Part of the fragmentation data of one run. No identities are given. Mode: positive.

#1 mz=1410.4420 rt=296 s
> 160.0429 53
> 309.1270 76
> 353.1164 999
> 354.1197 196
> 705.2242 190

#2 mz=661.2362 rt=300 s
> 128.0529 113
> 136.0760 48
> 160.0429 80
> 174.0586 411
> 177.1025 78
> 263.1214 82
> 309.1270 999
> 310.1303 152
> 353.1166 128

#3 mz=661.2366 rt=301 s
> 128.0529 111
> 136.0760 41
> 160.0428 76
> 174.0583 392
> 177.1024 77
> 263.1214 78
> 309.1268 999
> 353.1164 131

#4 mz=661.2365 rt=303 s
> 128.0529 107
> 160.0426 72
> 174.0586 393
> 177.1024 75
> 263.1216 70
> 309.1270 999
> 353.1170 105

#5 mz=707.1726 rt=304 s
> 128.0529 136
> 136.0762 51
> 160.0427 568
> 174.0585 476
> 177.1027 98
> 217.0643 89
> 263.1216 86
> 309.1269 497
> 335.1067 42
> 353.1165 999
> 354.1195 208
> 355.1155 63

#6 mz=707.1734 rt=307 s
> 128.0531 131
> 136.0758 56
> 160.0430 558
> 174.0587 465
> 177.1026 80
> 217.0648 87
> 263.1218 90
> 309.1274 500
> 335.1064 42
> 353.1172 999
> 354.1205 191
> 355.1172 64

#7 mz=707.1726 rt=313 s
> 128.0532 204
> 136.0761 68
> 160.0430 839
> 174.0585 662
> 177.1031 110
> 217.0645 113
> 263.1216 133
> 309.1273 676
> 335.1069 55
> 353.1170 999

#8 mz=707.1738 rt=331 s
> 128.0535 163
> 160.0432 641
> 174.0586 634
> 177.1030 110
> 217.0646 132
> 309.1273 532
> 353.1167 999
> 355.0633 215

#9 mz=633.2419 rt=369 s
> 83.0606 100
> 106.9986 164
> 160.0426 55
> 180.0150 122
> 201.1027 999
> 297.0940 499
> 307.1125 129
> 319.1436 174
> 615.2292 147
> 625.7363 192

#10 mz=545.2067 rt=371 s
> 91.0541 54
> 128.0530 240
> 160.0428 479
> 177.1035 114
> 263.1214 76
> 353.1164 999

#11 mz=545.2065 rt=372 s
> 91.0550 49
> 128.0533 227
> 174.0587 493
> 177.1034 90
> 353.1167 999

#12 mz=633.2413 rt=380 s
> 83.0605 125
> 106.9988 212
> 201.1025 999
> 297.0938 460
> 307.1114 114
> 319.1453 202
> 615.2279 148
> 633.2407 76

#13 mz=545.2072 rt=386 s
> 89.0607 53
> 128.0528 170
> 136.0757 53
> 160.0430 449
> 174.0586 493
> 177.1039 104
> 217.0645 76
> 309.1271 191
> 353.1165 999

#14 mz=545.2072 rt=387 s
> 89.0598 81
> 114.0374 47
> 128.0533 183
> 160.0432 453
> 174.0586 427
> 177.1052 134
> 309.1278 153
> 353.1167 999

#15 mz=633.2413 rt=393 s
> 83.0606 157
> 106.9986 161
> 148.0436 48
> 180.0152 114
> 201.1026 999
> 297.0938 530
> 307.1116 51
> 319.1439 209
> 615.2289 136

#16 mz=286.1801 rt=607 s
> 144.0449 43
> 159.0677 142
> 172.0750 66
> 184.0755 109
> 198.0914 74
> 286.1798 999

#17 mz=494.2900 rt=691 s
> 86.0962 77
> 109.1006 42
> 125.0002 91
> 133.0645 55
> 178.0863 91
> 184.0735 999
> 215.1420 53
> 299.2010 147
> 317.2110 550
> 494.2881 94

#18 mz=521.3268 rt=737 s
> 86.0966 42
> 105.0698 999
> 121.0647 50
> 184.0732 554
> 521.3290 59

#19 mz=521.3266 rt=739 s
> 105.0698 999
> 119.0499 90
> 184.0733 928
> 225.1284 50
> 521.3256 70

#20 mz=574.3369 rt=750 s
> 149.0232 999
> 150.0267 81
> 205.0859 386
> 279.1591 455

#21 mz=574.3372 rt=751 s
> 149.0234 999
> 150.0267 80
> 205.0861 384
> 279.1591 436

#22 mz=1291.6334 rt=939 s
> 637.3048 999
> 654.3306 243
> 659.2869 76
> 972.4811 48
> 975.4605 47
> 1273.6003 70
> 1291.6328 243

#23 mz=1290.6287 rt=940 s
> 637.3048 999
> 654.3316 196
> 659.2863 45
> 972.9815 51
> 1273.6003 58
> 1290.6288 332

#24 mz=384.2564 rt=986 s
> 81.0700 52
> 85.1017 67
> 95.0854 115
> 114.0374 494
> 384.2568 999

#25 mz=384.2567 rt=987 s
> 81.0702 55
> 95.0858 89
> 114.0375 439
> 382.3014 204
> 384.2567 999

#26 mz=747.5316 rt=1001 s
> 89.0600 269
> 102.0682 49
> 133.0862 263
> 184.0737 999
> 747.5318 631

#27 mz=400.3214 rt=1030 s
> 91.0545 999
> 282.2802 786

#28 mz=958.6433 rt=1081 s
> 223.0528 121
> 271.2061 165
> 279.1150 209
> 335.1785 173
> 453.1236 91
> 509.1864 356
> 565.2478 100
> 621.3099 999
> 958.6451 81

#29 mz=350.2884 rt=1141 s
> 94.0651 48
> 108.0810 165
> 127.0459 127
> 140.0532 61
> 184.0731 49
> 335.2655 91
> 350.2885 999

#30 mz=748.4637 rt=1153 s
> 119.0857 999
> 184.0735 252
> 731.4357 240

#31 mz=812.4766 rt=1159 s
> 119.0858 504
> 184.0737 999
> 653.4403 198

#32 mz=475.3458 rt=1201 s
> 136.9545 154
> 150.9699 218
> 152.9490 115
> 166.9651 144
> 168.9446 59
> 193.0170 999
> 209.0114 207
> 211.0274 152
> 227.0224 80
> 249.0799 335
> 265.0740 132
> 267.0902 162
> 283.0850 84
> 305.1420 79
> 475.3447 726

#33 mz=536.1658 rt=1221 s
> 73.0468 332
> 147.0659 561
> 149.0451 338
> 167.0557 59
> 207.0325 98
> 221.0848 144
> 223.0640 64
> 225.0429 77
> 239.0953 56
> 265.0207 54
> 281.0514 999
> 299.0620 596
> 326.9661 151
> 341.0180 64
> 344.9771 108
> 359.0284 47
> 415.0369 83
> 503.1071 253
> 519.1387 167
> 536.1654 149

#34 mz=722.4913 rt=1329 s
> 439.2034 198
> 495.2664 841
> 551.3292 354
> 607.3905 108
> 663.4526 999
> 685.4374 119

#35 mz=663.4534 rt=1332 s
> 383.1408 221
> 439.2034 678
> 495.2659 999
> 551.3291 142
> 607.3903 151
> 663.4526 664

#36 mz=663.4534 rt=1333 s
> 383.1408 228
> 439.2032 691
> 495.2656 999
> 551.3282 143
> 607.3898 164
> 663.4523 705

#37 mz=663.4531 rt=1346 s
> 327.0765 38
> 383.1423 193
> 439.2038 645
> 495.2666 867
> 551.3281 141
> 607.3911 218
> 663.4533 999

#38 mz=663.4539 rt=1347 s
> 307.1091 45
> 383.1408 197
> 439.2034 612
> 495.2660 884
> 551.3290 137
> 607.3893 224
> 663.4525 999

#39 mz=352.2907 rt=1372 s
> 86.0968 149
> 184.0736 999
> 264.2693 494

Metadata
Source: Mus musculus
Acquired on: impact II
Study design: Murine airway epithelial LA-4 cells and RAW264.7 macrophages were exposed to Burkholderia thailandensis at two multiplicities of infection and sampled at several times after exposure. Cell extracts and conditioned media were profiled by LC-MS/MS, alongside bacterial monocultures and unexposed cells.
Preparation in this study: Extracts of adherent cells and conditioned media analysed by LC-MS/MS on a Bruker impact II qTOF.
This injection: material: conditioned medium; treatment: exposed to B. thailandensis; dose: MOI 200; time: 24 h post exposure; strain: RAW264.7
Dataset: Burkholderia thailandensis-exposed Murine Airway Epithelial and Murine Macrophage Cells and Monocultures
